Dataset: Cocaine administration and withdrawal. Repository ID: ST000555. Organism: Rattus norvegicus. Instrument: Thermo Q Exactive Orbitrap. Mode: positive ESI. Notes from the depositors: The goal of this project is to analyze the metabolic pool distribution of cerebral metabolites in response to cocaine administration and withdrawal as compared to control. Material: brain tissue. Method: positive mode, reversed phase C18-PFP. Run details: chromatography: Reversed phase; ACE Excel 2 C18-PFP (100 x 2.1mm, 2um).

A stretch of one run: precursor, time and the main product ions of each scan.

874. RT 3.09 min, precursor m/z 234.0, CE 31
217.1:100

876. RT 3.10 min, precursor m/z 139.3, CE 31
139.2:79 121.2:100 112.1:8 111.2:65 110.3:7 107.1:9 95.0:6 93.0:5 83.1:11

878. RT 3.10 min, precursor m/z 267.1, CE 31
250.1:17 249.1:28 225.0:100 208.0:23 207.3:7

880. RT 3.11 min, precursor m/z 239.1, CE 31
224.9:11 221.1:63 219.9:27 217.0:10 212.0:15 211.2:22 210.3:13 207.0:27 205.9:8 196.0:11 195.1:50 194.0:57 193.2:52 192.1:100 166.2:10 163.1:62 150.2:9 133.1:10

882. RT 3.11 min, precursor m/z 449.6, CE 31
440.3:23 433.1:39 432.2:100 430.9:73 421.0:26 419.1:15 418.1:28 417.1:25 413.2:14 404.6:19 403.0:51 400.0:18 389.2:15 329.5:16 313.1:17 312.2:55 311.2:31 233.0:18

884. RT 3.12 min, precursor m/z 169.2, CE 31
151.1:100 150.2:66

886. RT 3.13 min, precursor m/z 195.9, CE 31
178.1:7 177.1:6 163.9:100

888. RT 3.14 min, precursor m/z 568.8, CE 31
550.2:4 549.3:7 543.9:100 534.5:8 510.7:13 276.1:15 259.1:4

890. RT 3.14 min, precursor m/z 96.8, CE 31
79.1:100 69.2:95 67.3:8 55.2:38

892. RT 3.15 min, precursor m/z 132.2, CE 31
86.1:100

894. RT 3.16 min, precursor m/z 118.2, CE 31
72.1:100

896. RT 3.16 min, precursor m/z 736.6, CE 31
726.1:6 717.1:13 699.9:10 693.3:4 667.9:6 643.0:6 620.5:4 570.4:10 472.3:18 471.3:100 454.4:11 424.3:4 326.3:4 325.2:27 275.2:10 258.2:9 257.1:11

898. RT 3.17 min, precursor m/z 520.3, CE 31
503.2:100

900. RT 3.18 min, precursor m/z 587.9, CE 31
562.9:100 529.9:11

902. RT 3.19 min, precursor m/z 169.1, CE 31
151.1:100 150.1:65 141.1:5

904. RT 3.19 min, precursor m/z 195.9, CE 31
178.1:4 177.1:5 163.9:100 149.2:5

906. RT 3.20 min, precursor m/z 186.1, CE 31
170.0:8 169.1:36 168.2:34 167.1:93 157.1:11 154.0:7 153.0:6 151.1:5 149.1:7 143.1:5 141.2:5 140.1:8 139.1:12 126.1:9 123.2:10 111.2:10 110.0:100

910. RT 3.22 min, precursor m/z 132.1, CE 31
86.1:100

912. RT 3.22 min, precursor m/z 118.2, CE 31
72.1:100

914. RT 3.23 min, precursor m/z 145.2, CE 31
127.0:67 103.2:4 99.1:5 89.1:20 86.1:7 85.1:100

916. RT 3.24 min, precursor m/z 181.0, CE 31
164.1:12 163.1:43 162.1:44 152.1:5 149.0:97 138.1:4 135.1:26 134.1:100 133.2:63

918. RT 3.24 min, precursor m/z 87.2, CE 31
69.1:100

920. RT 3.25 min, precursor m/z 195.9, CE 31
177.1:5 163.9:100

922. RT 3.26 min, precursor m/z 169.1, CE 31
151.1:100 150.2:73 141.2:5

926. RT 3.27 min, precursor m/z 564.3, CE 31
547.2:100

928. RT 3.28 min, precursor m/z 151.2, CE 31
124.1:38 123.1:100 107.1:7

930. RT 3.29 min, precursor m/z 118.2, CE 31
72.1:100

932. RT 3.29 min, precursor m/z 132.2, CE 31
86.2:100

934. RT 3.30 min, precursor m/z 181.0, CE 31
164.1:4 163.1:25 162.1:12 152.1:5 148.9:90 138.2:4 135.1:25 134.1:100 133.1:63

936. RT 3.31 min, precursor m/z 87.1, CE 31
69.1:100

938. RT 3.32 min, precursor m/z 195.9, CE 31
178.1:5 177.1:4 163.9:100

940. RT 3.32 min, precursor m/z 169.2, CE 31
151.1:100 150.1:73 141.1:5 137.0:6

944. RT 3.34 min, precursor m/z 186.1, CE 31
170.1:13 169.1:69 168.3:41 167.0:100 158.1:8 157.1:15 154.1:8 153.1:8 151.2:6 149.2:6 141.2:8 140.1:13 139.1:23 138.0:6 126.1:7 123.2:16 111.2:8 110.1:81

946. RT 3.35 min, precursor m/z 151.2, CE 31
133.1:8 132.1:9 131.1:5 124.2:11 123.1:100 109.2:5 107.1:25

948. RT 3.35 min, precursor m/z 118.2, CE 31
72.1:100

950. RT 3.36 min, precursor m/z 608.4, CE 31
591.2:100

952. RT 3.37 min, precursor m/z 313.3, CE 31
304.6:100 296.1:77 205.0:13 149.1:5

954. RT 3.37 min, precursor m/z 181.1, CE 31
164.1:4 163.1:23 162.0:8 152.1:4 149.0:100 138.1:5 135.1:28 134.1:90 133.1:56

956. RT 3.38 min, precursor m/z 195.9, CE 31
178.1:6 177.1:5 163.9:100

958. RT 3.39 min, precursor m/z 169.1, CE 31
151.1:100 150.2:82 141.1:6 137.0:9

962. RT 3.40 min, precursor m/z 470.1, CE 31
460.4:5 453.2:9 452.2:24 451.1:15 447.8:5 436.6:4 426.4:5 425.2:5 424.3:5 423.2:25 409.0:4 397.1:15 396.1:100

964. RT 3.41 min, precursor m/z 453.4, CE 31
436.4:36 435.4:100 336.3:8 226.2:6 209.2:11

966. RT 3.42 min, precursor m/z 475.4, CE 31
475.4:100 458.4:19 457.4:68 431.4:5 365.4:4

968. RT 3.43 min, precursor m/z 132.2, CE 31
86.1:100

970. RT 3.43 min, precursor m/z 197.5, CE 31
180.0:9 179.1:19 135.1:6 124.0:100

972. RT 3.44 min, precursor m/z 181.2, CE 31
136.2:4 135.1:36 134.1:100 133.2:55

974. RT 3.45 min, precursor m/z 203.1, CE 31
186.2:4 185.2:17 184.2:6 160.2:8 159.1:100 158.4:5 143.0:4

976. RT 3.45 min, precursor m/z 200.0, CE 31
183.2:50 182.1:100 181.1:38 180.5:5 171.2:6 169.0:6 168.2:10 167.1:24 163.1:7 154.1:63 153.4:8 125.1:18 124.1:9 111.1:14 100.0:5 74.1:12

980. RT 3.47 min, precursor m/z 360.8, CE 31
346.3:16 344.2:13 343.2:54 342.1:96 340.9:13 331.4:13 328.2:20 318.2:15 317.2:100 316.3:35 315.3:13 314.3:64 313.3:70 312.3:34 305.3:17 263.2:15 241.1:30 219.0:15

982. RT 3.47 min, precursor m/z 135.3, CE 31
135.2:18 107.2:5 89.1:100

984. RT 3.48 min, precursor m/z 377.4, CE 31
361.4:23 360.2:58 359.2:100 358.2:82 349.2:25 345.4:25 344.4:20 341.1:18 334.0:24 333.1:59 331.1:18 317.3:23 257.2:48 256.1:30 244.0:26 243.2:38 236.0:21 135.2:35

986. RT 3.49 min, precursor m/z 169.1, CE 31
151.1:100 150.1:72 141.2:6 137.0:7

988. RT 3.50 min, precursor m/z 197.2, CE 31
180.1:22 179.1:57 178.1:39 169.1:9 165.0:21 164.2:27 163.1:20 161.2:5 154.1:7 151.2:5 135.1:14 124.0:100

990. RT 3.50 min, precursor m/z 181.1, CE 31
149.0:10 135.1:25 134.1:100 133.2:57 132.3:4

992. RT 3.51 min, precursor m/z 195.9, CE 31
178.1:7 177.1:7 164.0:100 163.3:16

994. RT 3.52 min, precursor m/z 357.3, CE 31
348.7:100 340.8:4 340.1:100

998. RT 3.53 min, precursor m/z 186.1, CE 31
170.1:8 169.1:44 168.2:38 167.1:90 158.2:10 157.1:24 154.0:7 153.2:6 151.2:10 149.2:8 141.0:7 140.1:10 139.1:20 138.1:7 126.2:8 123.2:8 111.1:10 110.1:100

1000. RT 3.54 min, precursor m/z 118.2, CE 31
72.1:100

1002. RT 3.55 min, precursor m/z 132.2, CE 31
86.1:100

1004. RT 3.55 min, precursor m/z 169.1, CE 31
151.1:100 150.1:88 141.2:8 137.0:13

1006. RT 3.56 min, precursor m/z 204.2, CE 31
111.0:17 94.1:100

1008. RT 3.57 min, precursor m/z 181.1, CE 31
163.1:6 162.0:4 149.0:28 135.1:21 134.1:100 133.1:62

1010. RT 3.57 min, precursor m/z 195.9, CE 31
163.9:100

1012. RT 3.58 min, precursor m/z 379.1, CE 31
370.7:100 362.1:93 361.2:5 360.3:5 245.2:6 244.3:5

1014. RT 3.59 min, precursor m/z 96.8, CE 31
97.1:7 79.2:100 69.2:89 67.1:5 55.2:27

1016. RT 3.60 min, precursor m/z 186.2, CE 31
170.0:20 169.0:96 168.1:42 167.1:100 159.1:8 158.1:9 157.1:21 153.9:12 153.1:10 151.1:10 149.2:9 143.0:10 141.0:7 140.2:13 139.1:22 123.2:20 111.1:12 110.1:88

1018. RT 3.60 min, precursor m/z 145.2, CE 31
127.0:67 103.2:5 101.0:4 99.1:7 86.1:7 85.1:100

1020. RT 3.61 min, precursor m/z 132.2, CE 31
86.1:100

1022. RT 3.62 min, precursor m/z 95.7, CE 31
77.3:39 68.1:28 67.2:100

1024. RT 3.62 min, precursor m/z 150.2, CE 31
150.1:11 133.2:19 132.1:64 131.2:54 130.1:6 123.1:100 122.2:17 121.2:22 107.2:27

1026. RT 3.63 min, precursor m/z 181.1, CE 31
163.0:4 162.0:4 149.0:29 135.1:26 134.1:100 133.2:62 132.3:4

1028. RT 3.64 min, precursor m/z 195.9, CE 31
178.1:9 177.2:5 163.9:100 163.3:8

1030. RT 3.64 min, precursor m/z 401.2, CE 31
392.6:99 384.2:100

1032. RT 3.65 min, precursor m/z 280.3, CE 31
236.2:7 235.2:16 234.2:100 219.2:5 207.2:6
